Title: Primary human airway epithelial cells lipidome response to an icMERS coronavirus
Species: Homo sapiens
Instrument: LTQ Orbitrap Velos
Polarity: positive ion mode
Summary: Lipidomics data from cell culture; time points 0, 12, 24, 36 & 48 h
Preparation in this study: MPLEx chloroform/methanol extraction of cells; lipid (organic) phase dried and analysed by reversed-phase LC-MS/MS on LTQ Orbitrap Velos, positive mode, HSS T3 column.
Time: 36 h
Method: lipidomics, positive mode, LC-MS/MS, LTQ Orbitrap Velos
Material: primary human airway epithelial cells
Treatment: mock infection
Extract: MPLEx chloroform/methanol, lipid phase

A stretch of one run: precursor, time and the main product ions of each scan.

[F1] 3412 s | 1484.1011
50-100%	760.767; 761.699
15-50%	601.540; 602.714; 735.228; 742.849; 743.866; 884.700
4-15%	718.789; 721.461; 748.617; 756.638; 767.160; 858.720; 908.611; 934.733; 1408.120; 1415.423

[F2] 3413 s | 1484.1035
50-100%	760.751
15-50%	601.671; 720.773; 721.846; 723.713; 734.727; 736.775; 742.716; 748.710; 750.762; 761.686; 763.767; 783.719; 784.778; 1408.650
4-15%	735.937; 747.806; 810.848

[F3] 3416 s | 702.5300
50-100%	390.280; 391.294; 392.292
15-50%	312.252; 684.606
4-15%	311.265; 313.270; 364.265; 561.544
0-4%	339.336; 340.378; 362.353; 363.368; 366.307; 393.377; 683.739; 685.603

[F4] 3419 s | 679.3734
50-100%	323.320; 623.472; 662.265
15-50%	322.006; 567.399
4-15%	184.023; 660.984
0-4%	151.087; 209.192; 496.444; 511.392; 537.655; 619.403; 620.546; 622.549; 624.591; 660.218; 662.925

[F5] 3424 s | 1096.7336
50-100%	1078.927
15-50%	592.768; 916.834
4-15%	574.640; 610.766; 934.654; 1078.031
0-4%	264.293; 467.415; 492.431; 496.235; 512.429; 556.728; 592.125; 611.792; 634.842; 754.860; 1054.066

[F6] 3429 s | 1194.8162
50-100%	729.319; 731.509; 785.287; 841.513; 897.429
15-50%	563.306; 619.351; 675.482; 840.829
4-15%	787.586; 843.713; 896.302; 899.796; 952.922; 953.649
0-4%	784.027; 786.426; 839.588

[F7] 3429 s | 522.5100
50-100%	264.269; 265.272; 266.275
15-50%	184.073; 283.283; 522.517
4-15%	104.107; 252.269; 253.272; 254.276; 282.280; 284.286; 504.505
0-4%	256.264; 257.268; 258.272; 492.507; 504.341

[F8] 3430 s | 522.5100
50-100%	265.263; 504.598
15-50%	264.287; 266.263
4-15%	283.284; 492.591; 503.675
0-4%	184.055; 257.283; 258.274; 282.352; 284.286; 491.573; 502.653

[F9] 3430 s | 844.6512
50-100%	659.683
4-15%	184.090; 657.654; 658.679; 786.793; 826.690
0-4%	660.593; 784.634; 785.787

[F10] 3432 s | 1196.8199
50-100%	730.369; 731.451; 732.543; 786.484; 787.422; 842.412; 843.426; 898.546; 899.552
15-50%	564.383; 620.455; 675.464; 676.543; 677.531; 729.295; 733.518; 785.577; 841.357

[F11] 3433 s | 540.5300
50-100%	522.574
15-50%	523.309
0-4%	184.125; 283.205; 327.361; 457.503; 496.122; 504.603; 507.094; 520.561

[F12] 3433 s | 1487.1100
50-100%	786.730; 787.841; 884.804; 910.728
15-50%	308.112; 760.769; 769.573
4-15%	578.610; 602.641; 627.642; 628.625; 761.739; 762.647; 805.678; 885.574; 1097.037; 1375.040; 1443.767

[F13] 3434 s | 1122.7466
50-100%	408.356; 519.321; 546.366; 618.752; 809.717; 960.899; 1090.802
15-50%	390.871; 462.664; 473.880; 494.293; 520.353; 635.841; 860.554; 865.941; 976.008; 1038.809; 1104.526

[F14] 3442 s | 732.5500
50-100%	184.015
4-15%	184.926; 569.392; 570.370; 591.581
0-4%	205.116; 269.056; 287.124; 292.329; 305.154; 397.229; 453.275; 509.277; 527.495; 589.698; 590.571; 713.620; 714.653

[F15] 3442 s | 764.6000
50-100%	184.073
15-50%	185.077; 186.078
4-15%	125.000; 187.081
0-4%	104.107; 127.004; 188.082

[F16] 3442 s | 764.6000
50-100%	183.986; 184.994; 186.012
4-15%	187.026; 623.569; 705.741; 721.639; 746.605
0-4%	166.010; 188.134; 497.601; 499.508; 500.438; 525.469; 601.742; 666.872

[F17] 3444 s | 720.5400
50-100%	184.073
15-50%	579.525
4-15%	185.077; 186.078; 578.524
0-4%	95.085; 97.102; 109.101; 125.000; 265.251; 577.518

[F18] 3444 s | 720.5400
50-100%	579.612
15-50%	578.648
4-15%	184.037; 577.609
0-4%	185.015; 580.227

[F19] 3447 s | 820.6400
50-100%	184.006
15-50%	761.708; 802.781
4-15%	184.928; 635.724; 637.633
0-4%	556.634; 589.684; 633.714; 636.624; 662.683; 704.700; 742.720; 784.698

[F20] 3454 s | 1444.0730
50-100%	577.576; 718.563; 726.663
15-50%	390.285; 603.624; 700.627; 744.622; 967.060
4-15%	337.288; 364.162; 578.521; 585.715; 719.538; 725.785
0-4%	388.124; 720.664; 724.776; 965.156

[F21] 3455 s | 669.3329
50-100%	295.280; 652.225
15-50%	339.996; 650.741
4-15%	277.329
0-4%	632.772; 653.043

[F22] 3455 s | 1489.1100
50-100%	603.663; 604.767; 744.682; 745.685
4-15%	628.700; 629.747; 744.048; 768.758; 769.630; 770.761; 786.921; 911.493; 969.921
0-4%	577.772; 579.770; 630.732; 720.666; 746.636

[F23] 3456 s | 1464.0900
50-100%	184.073
15-50%	578.525; 604.541; 1269.620
4-15%	268.081; 442.677; 461.934; 577.509; 579.523; 603.532; 605.542; 767.775; 1044.930; 1048.476; 1150.791; 1151.154; 1403.177; 1452.408

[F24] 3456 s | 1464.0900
50-100%	578.600; 603.593; 604.603; 745.598
15-50%	577.593; 579.683; 605.597; 718.613; 719.604; 720.628; 744.515; 746.670
0-4%	703.669; 732.720; 760.696; 943.748; 944.877; 1323.144

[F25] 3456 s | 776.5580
50-100%	390.313
15-50%	387.339; 758.662
4-15%	184.079; 390.977
0-4%	292.302; 388.240; 591.700; 635.668; 716.637; 717.687; 718.651

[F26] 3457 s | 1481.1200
50-100%	719.733; 720.682; 760.740; 761.724; 762.735
15-50%	577.728; 693.707; 718.682; 721.857; 733.733; 763.699; 775.554
4-15%	578.835; 712.609; 725.839; 746.814; 768.720; 789.988

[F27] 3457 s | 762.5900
50-100%	184.074
15-50%	185.077
4-15%	186.078
0-4%	125.000

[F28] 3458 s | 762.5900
50-100%	184.102
15-50%	185.085
4-15%	186.103
0-4%	498.468

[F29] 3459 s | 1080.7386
50-100%	1062.857
15-50%	576.739; 594.695
4-15%	738.745; 900.847; 918.784
0-4%	264.313; 477.316; 478.426; 558.799; 574.591; 576.118; 604.784; 706.524; 755.678; 756.804; 847.931; 1063.714

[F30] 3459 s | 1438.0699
50-100%	577.593; 578.609; 719.626
15-50%	579.581; 718.574; 720.586
0-4%	580.292; 786.663

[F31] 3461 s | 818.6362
50-100%	633.672; 800.750
15-50%	184.071; 677.784
4-15%	631.930; 632.711; 635.832; 759.688
0-4%	185.117; 505.583; 620.804; 634.717; 704.703; 720.673; 758.608; 760.770; 784.763; 787.940

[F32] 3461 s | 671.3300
50-100%	654.292
15-50%	295.249; 296.249; 297.359; 342.006
4-15%	279.329; 340.049; 340.993; 652.962
0-4%	151.145; 181.049; 195.176; 277.253; 278.279; 540.801; 636.792; 639.778; 652.090

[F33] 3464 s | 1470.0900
50-100%	603.646; 744.623
15-50%	726.775; 993.007
4-15%	337.378; 390.341; 604.473; 726.150; 745.472
0-4%	388.399; 578.589; 585.737; 628.636; 708.643; 746.582; 750.903; 752.892; 990.884

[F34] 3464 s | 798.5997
50-100%	184.083
15-50%	657.737; 739.595
0-4%	496.479; 755.595

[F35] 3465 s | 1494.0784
50-100%	734.673; 760.684; 761.659
15-50%	603.704; 604.643; 735.722; 744.572; 748.604; 750.639; 751.715; 774.685
4-15%	390.409; 628.752; 733.755; 745.804; 768.741; 775.902; 943.782

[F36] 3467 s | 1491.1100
50-100%	604.652; 605.654; 745.702; 746.675
15-50%	603.637; 606.633; 744.785; 747.691
4-15%	786.775
0-4%	704.779; 705.722; 718.917; 730.809; 744.085; 760.822; 787.912; 943.819; 970.824

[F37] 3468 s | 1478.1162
50-100%	718.761; 720.761; 760.831; 761.705; 762.711
15-50%	693.571; 719.693; 768.710; 786.706; 788.656; 800.969
4-15%	627.521; 692.635; 735.803; 736.747; 787.620; 819.804; 1461.985

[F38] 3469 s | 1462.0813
50-100%	577.628; 603.646; 744.625
15-50%	718.625
0-4%	604.532; 719.594; 745.522; 1321.164

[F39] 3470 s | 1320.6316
50-100%	706.654; 800.126; 1276.507
15-50%	512.772; 535.519; 543.515; 595.169; 897.659; 915.383; 997.304; 1028.928; 1103.669; 1141.608; 1183.906; 1248.616; 1262.479; 1288.890; 1318.518

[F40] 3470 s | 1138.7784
50-100%	533.974; 567.471; 634.791; 652.779; 841.633; 932.536; 976.393; 1079.819; 1102.985; 1107.569
15-50%	366.208; 554.276; 576.630; 651.788; 660.834; 814.564; 884.449; 977.373

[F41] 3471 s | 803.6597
50-100%	184.001
15-50%	785.830
4-15%	744.647; 745.674
0-4%	184.938; 604.709; 618.611; 619.749; 620.669; 662.648; 743.727

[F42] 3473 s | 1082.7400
50-100%	1064.925
15-50%	577.738; 578.602
4-15%	480.250; 481.966; 576.757; 595.743; 596.697; 902.786; 920.824
0-4%	384.083; 594.960; 741.032; 881.782; 919.845; 1022.978; 1062.842; 1065.982

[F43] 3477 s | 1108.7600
50-100%	497.234; 894.041; 1090.883
15-50%	498.369; 534.245; 537.433; 613.012; 621.020; 651.125; 701.749; 724.010; 808.893; 888.077; 947.003; 973.629; 1049.026; 1050.043; 1063.069

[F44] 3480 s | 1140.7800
50-100%	538.460; 654.722
15-50%	506.467; 535.541; 554.359; 566.326; 636.779; 731.348; 786.945; 816.749; 858.827; 864.816; 955.998; 972.063; 978.981; 1064.978; 1111.904; 1123.072

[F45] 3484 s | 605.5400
50-100%	265.267; 266.283
15-50%	247.251; 248.248; 267.256; 321.308; 322.298; 530.670; 531.606
4-15%	135.089; 149.142; 249.263; 323.345; 529.564; 548.683; 549.635; 587.872
0-4%	205.187

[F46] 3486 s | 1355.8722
50-100%	786.721
15-50%	666.880; 761.037; 787.885; 1152.986; 1338.176
4-15%	468.355; 522.653; 596.208; 599.687; 748.677; 760.414; 799.027; 829.076; 829.883; 930.286; 1295.625; 1328.487

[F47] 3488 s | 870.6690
50-100%	184.073; 294.089
15-50%	307.263; 309.279
4-15%	196.112; 685.608
0-4%	95.086; 106.906; 124.999; 206.900; 220.795; 410.343; 415.674; 451.301; 508.324; 537.182; 604.509; 833.371

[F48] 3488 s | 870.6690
50-100%	685.760
15-50%	294.105; 307.264; 309.313
4-15%	184.047; 196.155; 508.445; 532.515; 611.649; 684.708; 812.805; 852.768
0-4%	307.929; 531.461; 603.771; 729.842; 810.764; 811.695

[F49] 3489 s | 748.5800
50-100%	184.055
15-50%	607.673; 705.561
4-15%	184.917; 605.683; 606.676
0-4%	186.019; 412.431; 510.391; 585.762; 604.621; 625.645; 729.871; 730.724

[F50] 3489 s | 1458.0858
50-100%	603.657; 744.684
15-50%	714.637
4-15%	390.287; 744.068; 978.942; 992.864
0-4%	325.385; 376.366; 462.447; 573.658; 604.702; 696.690; 713.776; 745.609; 786.792

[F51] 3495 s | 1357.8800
50-100%	760.736; 787.659; 788.841
15-50%	368.181; 659.536; 667.843; 759.955; 761.702; 786.665; 989.427; 992.876; 1153.068; 1154.955
4-15%	316.261; 571.481; 993.578; 1066.902; 1340.125

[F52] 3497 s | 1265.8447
50-100%	632.769; 660.606; 812.788; 814.526; 1022.634; 1168.496; 1247.768
15-50%	480.434; 599.845; 603.791; 661.537; 673.518; 817.800; 911.955; 956.708; 981.690; 1014.852; 1162.161

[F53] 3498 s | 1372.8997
50-100%	527.471; 563.541; 774.802; 1048.878; 1089.844; 1100.565; 1355.637
15-50%	561.280; 646.837; 704.637; 764.617; 787.094; 818.623; 836.695; 893.567; 1093.042; 1239.061; 1354.956

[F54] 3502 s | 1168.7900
50-100%	682.926; 1006.719
15-50%	390.029; 582.571; 594.457; 664.881; 786.829; 804.473; 808.561; 844.779; 971.096; 1031.869; 1039.408; 1065.070; 1150.939; 1152.194
4-15%	894.379; 1069.072

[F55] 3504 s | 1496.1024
50-100%	184.073
4-15%	99.991; 185.076; 186.079; 254.247; 946.571; 1150.122; 1157.041; 1259.266; 1269.699; 1287.906; 1298.415
0-4%	300.899; 364.721; 586.735; 595.094; 956.881; 1083.396

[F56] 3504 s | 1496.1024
50-100%	603.608; 604.599; 629.668; 630.681; 744.633; 745.697; 752.630; 753.647; 771.687
15-50%	390.320; 726.590; 727.688; 735.784; 736.714; 761.790; 762.751; 770.706; 993.905

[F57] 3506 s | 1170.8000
50-100%	566.508; 1153.162
15-50%	426.524; 562.341; 595.660; 725.646; 760.841; 761.897; 787.564; 845.891; 847.377; 948.978; 1008.277; 1009.025; 1017.634; 1029.968; 1155.095
4-15%	532.209

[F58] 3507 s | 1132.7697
50-100%	628.693; 646.794; 970.940
15-50%	626.789; 630.805; 645.769; 808.903; 971.861; 1115.157
4-15%	529.554; 546.504; 600.984; 617.138; 629.623; 670.926; 901.118; 1000.846; 1091.623

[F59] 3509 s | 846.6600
50-100%	661.703
15-50%	184.036; 660.714
4-15%	508.535; 587.652; 659.726; 787.745; 788.769; 828.769
0-4%	603.737; 605.718; 663.698; 684.726; 760.786; 786.714

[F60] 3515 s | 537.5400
50-100%	282.279; 299.306
15-50%	281.295
4-15%	537.537
0-4%	254.248; 265.273; 266.276; 271.275; 299.062; 300.062; 310.311; 327.337; 519.525

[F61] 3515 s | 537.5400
50-100%	281.290
15-50%	282.200; 299.288; 519.771
0-4%	253.295; 282.838; 504.177; 518.687; 520.845

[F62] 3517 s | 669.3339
50-100%	295.285; 652.195
15-50%	339.978; 650.756
4-15%	277.243
0-4%	181.177; 184.199; 207.209; 296.148; 538.675; 552.824; 612.776; 613.623; 633.007; 649.478; 653.050

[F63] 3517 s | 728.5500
50-100%	364.319; 365.312
15-50%	363.333; 366.292; 390.332; 587.646; 710.637
4-15%	389.330; 391.331; 392.314; 709.704
0-4%	337.315; 338.418; 339.342; 340.373; 388.311; 587.035; 711.628

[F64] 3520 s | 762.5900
50-100%	184.005
15-50%	184.993
4-15%	185.994
0-4%	506.482; 577.723

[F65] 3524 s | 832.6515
50-100%	184.073
15-50%	246.089
4-15%	146.982; 185.077; 186.079; 468.319; 494.344; 649.516
0-4%	144.129; 284.075; 339.290; 407.718; 489.553; 519.752; 627.520; 659.214; 773.497

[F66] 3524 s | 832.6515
50-100%	773.598
15-50%	246.171; 494.402; 647.823; 774.689; 814.757
4-15%	184.067; 355.162; 429.236; 468.546; 645.725; 647.113; 649.659; 691.747; 815.383
0-4%	524.314; 568.520; 789.836

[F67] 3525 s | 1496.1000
50-100%	184.073
15-50%	629.551
4-15%	115.097; 128.162; 185.080; 396.816; 603.521; 639.204; 765.500; 884.026; 1098.588; 1151.254; 1185.098; 1268.244; 1269.680; 1298.405; 1300.665; 1472.467

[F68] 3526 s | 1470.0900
50-100%	603.573; 726.630; 744.619
15-50%	966.880
4-15%	363.357; 364.277; 743.853
0-4%	390.399; 577.730; 585.589; 627.490; 629.616; 708.685; 718.665; 727.484; 745.723; 752.635; 768.690

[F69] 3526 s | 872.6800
50-100%	687.738
15-50%	786.716; 814.780; 854.785
4-15%	184.108; 508.349; 605.761; 613.714; 685.787; 686.817; 689.671; 787.721; 812.637; 813.666
0-4%	575.660; 688.684; 771.869; 855.700

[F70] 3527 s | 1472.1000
50-100%	629.665; 770.637
15-50%	603.656; 604.727; 605.706; 702.664; 727.676; 744.746; 745.673
4-15%	364.311; 365.319; 390.348; 630.630; 726.720; 728.705; 746.733; 968.014; 969.076

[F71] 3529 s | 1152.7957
50-100%	666.865
15-50%	664.792; 665.681; 828.041; 828.967; 990.026; 990.987; 1136.296
4-15%	336.155; 409.275; 497.701; 522.404; 580.198; 647.896; 814.841; 839.703; 972.937; 975.552

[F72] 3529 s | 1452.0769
50-100%	184.073
15-50%	1151.347
4-15%	117.907; 120.012; 290.697; 297.853; 328.829; 482.847; 675.896; 829.752; 994.611; 1150.339; 1261.114; 1263.127; 1268.723; 1300.760
0-4%	153.169

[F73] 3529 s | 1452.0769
50-100%	726.663
15-50%	364.384; 725.958; 948.869
4-15%	363.373; 585.722; 708.762; 718.817; 734.754
0-4%	486.364; 578.800; 700.639; 706.932; 732.874; 733.808; 750.359; 812.794; 1311.370

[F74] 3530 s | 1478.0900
50-100%	718.690; 726.652; 752.604; 760.694
15-50%	364.332; 390.425; 744.689; 774.714; 974.944
4-15%	363.365; 585.615; 604.709; 611.676; 732.713; 734.674; 761.477; 943.895; 1419.407
